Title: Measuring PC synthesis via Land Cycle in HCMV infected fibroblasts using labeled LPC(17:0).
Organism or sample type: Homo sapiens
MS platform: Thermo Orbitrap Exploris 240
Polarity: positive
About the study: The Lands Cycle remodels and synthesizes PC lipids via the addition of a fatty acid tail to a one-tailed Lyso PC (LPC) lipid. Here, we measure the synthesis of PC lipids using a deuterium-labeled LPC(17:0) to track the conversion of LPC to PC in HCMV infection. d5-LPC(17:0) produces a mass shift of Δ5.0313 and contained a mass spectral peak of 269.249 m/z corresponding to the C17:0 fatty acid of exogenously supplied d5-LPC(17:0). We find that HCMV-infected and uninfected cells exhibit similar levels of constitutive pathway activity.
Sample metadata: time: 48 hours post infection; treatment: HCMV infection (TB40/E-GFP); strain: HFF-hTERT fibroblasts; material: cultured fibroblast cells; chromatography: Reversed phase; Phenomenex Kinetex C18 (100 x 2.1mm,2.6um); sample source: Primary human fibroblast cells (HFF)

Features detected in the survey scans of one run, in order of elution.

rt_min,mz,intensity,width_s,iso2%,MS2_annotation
21.43,484.3844,1.5e5,403,-,
21.51,472.2174,7.2e4,77,-,
21.56,520.4359,2.2e5,360,-,
21.73,396.3321,7.4e4,37,-,
21.80,704.5157,8.4e4,20,-,
21.81,435.3218,7.7e4,9,-,
21.84,446.2903,7.7e4,8,-,
21.85,520.3334,1.0e5,6,-,
21.86,564.3591,1.2e5,5,-,
21.86,415.1520,6.6e4,13,-,
21.88,445.2335,1.8e5,8,-,
21.88,310.0086,9.5e4,26,-,
21.88,608.3854,7.4e4,6,-,
21.89,295.9566,1.4e5,21,-,
21.90,579.4024,7.9e4,16,-,
21.90,488.8727,7.7e4,14,-,
21.91,363.1568,1.2e5,475,-,
21.91,306.2769,9.2e4,97,-,
21.92,607.4340,8.0e4,16,-,
21.92,447.9041,7.5e4,15,-,
21.93,760.8229,1.0e5,11,-,
21.93,497.3819,8.7e4,12,-,
21.94,420.8852,9.9e4,14,-,
21.94,624.8478,8.2e4,12,-,
21.94,472.9020,6.7e4,14,-,
21.94,424.8971,6.6e4,20,-,
21.95,540.8896,8.0e4,13,-,
21.96,828.8102,6.5e4,11,-,
21.97,634.8764,2.3e5,11,-,
21.97,838.8388,1.8e5,10,-,
21.97,608.8771,1.1e5,13,-,
21.97,906.8249,9.3e4,8,-,
21.97,556.8603,7.0e4,14,-,
21.98,430.9139,4.6e5,13,-,
21.98,702.8640,3.1e5,11,-,
21.98,498.9014,2.8e5,12,-,
21.98,566.8889,2.6e5,11,-,
21.98,770.8514,2.1e5,10,-,
21.98,692.8351,1.2e5,11,-,
21.99,226.9515,3.9e5,14,-,
21.99,362.9265,1.5e5,13,-,
22.05,379.1308,8.5e4,20,-,
23.50,282.9050,9.3e4,106,-,
23.56,214.9176,8.4e4,88,-,
23.62,350.8925,9.4e4,98,-,
26.49,274.2741,1.2e5,13,-,
26.52,484.2691,2.3e5,81,6,
26.52,464.2642,7.4e4,16,-,
26.54,251.1642,6.8e4,19,-,C15H23O3+
26.56,502.3527,1.1e5,60,-,
26.56,221.1172,9.6e4,20,-,
26.56,309.2061,6.5e4,15,-,
26.57,277.1798,7.9e4,23,-,
26.58,419.2622,8.6e4,19,-,
26.58,448.2694,7.9e4,17,-,
26.59,848.5161,6.5e4,11,-,
26.60,397.3316,2.1e5,3,-,
26.60,369.2998,1.4e5,3,-,
26.60,586.5043,1.2e5,3,-,
26.60,670.5978,1.1e5,4,-,
26.60,614.5352,1.0e5,3,-,
26.61,209.1172,2.1e5,87,-,C12H17O3+
26.61,299.0617,7.1e4,31,-,
26.62,358.2013,4.7e5,84,3,
26.62,418.2588,2.9e5,44,-,
26.62,466.2588,1.8e5,18,-,
26.62,453.2248,8.5e4,15,-,
26.63,423.2139,2.0e5,78,-,
26.63,371.1628,8.0e4,11,-,
26.64,660.4895,1.0e5,11,-,
26.64,804.4891,7.2e4,6,-,
26.65,483.2716,1.7e5,13,-,
26.65,531.2716,8.1e4,16,-,
26.65,467.2621,6.3e4,11,-,
26.66,478.3163,2.7e5,18,9,
26.66,616.4631,1.3e5,15,-,
26.66,586.4524,1.2e5,17,-,C29H64NO10+
26.66,674.5051,9.6e4,16,-,
26.66,550.3526,7.5e4,17,-,
26.68,572.4368,1.5e5,11,-,
26.68,526.3161,1.3e5,16,-,
26.68,484.3843,1.0e5,14,-,
26.68,440.3582,8.4e4,14,-,
26.68,562.4102,6.3e4,11,-,
26.69,528.4105,1.5e5,14,-,
26.69,498.4000,1.1e5,16,-,
26.69,471.2141,1.1e5,14,-,
26.69,595.3715,6.7e4,6,-,
26.70,642.3424,7.3e4,14,-,
26.70,702.3999,6.5e4,14,-,
26.71,630.4786,1.0e5,15,-,
26.74,414.2632,7.3e4,13,-,
26.76,542.4261,1.3e5,18,-,
26.76,454.3739,9.1e4,13,-,
26.77,358.3680,1.5e5,15,-,
26.77,403.2327,1.2e5,18,-,
26.77,425.2145,8.9e4,11,-,
26.77,512.4156,8.7e4,16,-,C26H58NO8+
26.77,952.5783,8.5e4,9,-,
26.77,908.5517,8.1e4,7,-,
